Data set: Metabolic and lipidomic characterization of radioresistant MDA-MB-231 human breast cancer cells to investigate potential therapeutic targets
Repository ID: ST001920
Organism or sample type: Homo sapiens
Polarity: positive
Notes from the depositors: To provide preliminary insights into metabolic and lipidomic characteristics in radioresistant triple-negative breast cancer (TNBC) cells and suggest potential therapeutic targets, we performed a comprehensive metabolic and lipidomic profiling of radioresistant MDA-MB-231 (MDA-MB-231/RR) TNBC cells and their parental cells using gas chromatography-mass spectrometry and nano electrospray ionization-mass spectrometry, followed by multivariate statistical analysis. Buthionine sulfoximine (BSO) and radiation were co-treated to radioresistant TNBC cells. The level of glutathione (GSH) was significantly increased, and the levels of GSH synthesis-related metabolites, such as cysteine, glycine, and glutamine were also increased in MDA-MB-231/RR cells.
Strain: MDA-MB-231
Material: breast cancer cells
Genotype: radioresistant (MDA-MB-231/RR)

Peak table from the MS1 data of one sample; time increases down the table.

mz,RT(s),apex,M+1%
592.4,22,3.2e4,-
821.1,22,2.5e4,-
784.5,22,2.3e4,-
832.8,22,2.1e4,-
782.8,22,2.0e4,-
744.4,22,1.9e4,-
583.2,22,1.7e4,-
676.5,22,1.7e4,-
598.7,22,2.0e4,-
1037.9,22,1.8e4,-
1008.8,22,2.1e4,-
750.3,22,1.7e4,-
791.4,22,1.6e4,-
784.7,22,3.1e4,-
784.9,22,3.0e4,-
894.9,22,2.8e4,-
563.2,22,2.6e4,-
789.8,22,2.2e4,81
985.3,22,2.2e4,-
1169.5,22,1.8e4,-
611.3,22,3.3e4,-
593.3,22,3.0e4,-
594.5,22,2.9e4,-
532.2,22,2.5e4,54
984.8,22,1.8e4,-
795.7,22,1.7e4,-
1009.4,22,3.1e4,-
808.5,22,2.9e4,-
623.1,22,2.3e4,-
639.3,22,1.9e4,-
812.7,22,1.8e4,-
640.0,22,1.7e4,-
758.8,22,3.4e4,-
734.5,22,2.8e4,56
1034.6,22,2.7e4,104
835.0,22,2.7e4,-
704.4,22,2.5e4,-
576.1,22,2.0e4,-
809.0,22,2.0e4,-
719.3,22,2.0e4,-
1033.3,22,2.0e4,-
703.8,22,1.9e4,-
811.5,22,1.9e4,-
775.6,22,1.9e4,-
622.4,22,1.8e4,-
1054.9,22,1.8e4,-
834.9,22,1.7e4,-
684.0,22,2.5e4,-
986.7,22,2.0e4,-
580.2,22,1.7e4,-
606.1,22,1.7e4,-
579.2,22,2.7e4,-
822.7,22,2.6e4,-
799.4,22,2.4e4,-
630.8,22,2.2e4,-
734.8,22,2.2e4,-
1032.8,22,1.8e4,-
705.0,22,1.7e4,-
608.3,23,3.3e4,-
733.6,23,2.9e4,-
768.4,23,2.6e4,-
508.7,23,2.1e4,-
1056.5,23,1.6e4,-
789.0,23,3.4e4,-
594.2,23,2.5e4,-
564.4,23,1.9e4,-
693.9,23,1.7e4,-
811.5,23,1.6e4,-
616.0,23,1.6e4,-
797.8,23,3.2e4,76
584.6,23,3.1e4,-
798.7,23,2.9e4,-
832.1,23,2.5e4,-
828.2,23,2.2e4,-
708.0,23,2.1e4,-
794.5,23,2.0e4,-
583.3,23,1.9e4,-
836.5,23,1.7e4,81
485.1,23,1.7e4,-
895.9,23,3.1e4,-
626.4,23,2.8e4,-
894.4,23,2.0e4,-
522.4,23,1.8e4,-
830.2,23,1.7e4,-
768.5,23,2.7e4,58
796.1,23,2.2e4,-
782.3,23,2.0e4,-
719.6,23,1.8e4,-
777.1,23,1.8e4,-
896.3,23,2.8e4,-
835.6,23,2.2e4,-
824.2,23,1.8e4,-
507.2,23,1.8e4,-
612.5,23,1.7e4,-
827.0,23,1.6e4,-
817.4,23,2.7e4,-
831.9,23,2.4e4,-
685.3,23,2.1e4,-
1036.4,23,2.0e4,-
586.9,23,2.0e4,-
958.8,23,1.8e4,-
766.3,23,1.7e4,70
777.9,23,1.7e4,-
778.5,23,1.6e4,-
688.2,23,1.6e4,-
1009.0,23,3.0e4,-
820.4,23,2.8e4,-
614.8,23,2.4e4,-
1043.8,23,2.2e4,-
810.5,23,2.1e4,-
808.7,23,2.1e4,-
627.7,23,1.9e4,-
752.5,23,1.8e4,-
1072.0,23,1.7e4,-
594.7,24,3.3e4,-
832.6,24,2.8e4,-
1039.2,24,1.7e4,-
746.5,24,2.5e4,-
641.4,24,2.2e4,-
594.0,24,3.2e4,-
615.1,24,2.7e4,-
813.6,24,1.9e4,-
587.2,24,1.8e4,-
582.8,24,1.9e4,-
769.4,24,1.9e4,-
522.4,24,1.6e4,-
836.5,24,1.6e4,-
1009.1,24,3.0e4,-
831.6,24,2.5e4,-
624.6,24,2.3e4,-
718.5,24,2.2e4,-
613.4,24,1.8e4,-
910.4,24,1.7e4,-
1038.9,24,1.7e4,-
732.9,24,2.5e4,-
734.5,24,2.4e4,-
783.5,24,2.2e4,-
985.2,24,2.0e4,-
614.4,24,2.0e4,-
824.0,24,1.9e4,-
1033.4,24,1.9e4,-
616.9,24,1.8e4,-
641.9,24,1.8e4,-
592.1,24,1.8e4,-
773.9,24,1.7e4,-
1041.8,24,1.6e4,-
641.0,24,2.1e4,-
1034.6,24,2.0e4,-
591.4,24,2.0e4,-
1056.3,24,2.0e4,-
840.8,24,1.8e4,-
1073.1,24,1.7e4,-
686.9,24,2.3e4,-
796.5,24,2.0e4,-
640.3,24,1.7e4,-
706.5,24,1.7e4,-
523.2,24,1.6e4,-
613.1,25,2.6e4,-
784.3,25,2.2e4,-
896.4,25,2.1e4,-
721.4,25,2.0e4,-
628.2,25,2.0e4,-
748.2,25,1.9e4,-
586.3,25,3.0e4,-
719.4,25,2.7e4,-
1034.2,25,2.2e4,-
826.3,25,1.7e4,-
615.1,25,2.9e4,-
830.7,25,1.7e4,-
895.6,25,2.9e4,-
744.4,25,2.4e4,53
730.6,25,2.1e4,-
813.4,25,2.0e4,-
752.2,25,1.9e4,-
707.4,25,1.8e4,-
796.9,25,2.6e4,-
757.8,25,2.4e4,-
1168.5,25,2.2e4,-
812.2,25,1.9e4,-
522.9,25,1.6e4,-
1070.2,25,1.6e4,-
609.5,25,2.9e4,-
744.4,25,2.5e4,-
763.7,25,1.8e4,-
626.1,25,1.7e4,-
1034.3,25,1.7e4,-
832.6,25,2.4e4,-
607.0,25,2.3e4,-
587.0,25,1.9e4,-
763.4,25,1.8e4,64
959.8,25,3.2e4,-
627.0,25,2.8e4,-
611.8,25,2.8e4,-
817.7,25,2.7e4,-
617.2,25,2.2e4,-
829.3,25,1.9e4,65
1015.4,25,1.8e4,-
632.8,25,1.7e4,-
896.8,26,2.4e4,-
614.0,26,2.1e4,-
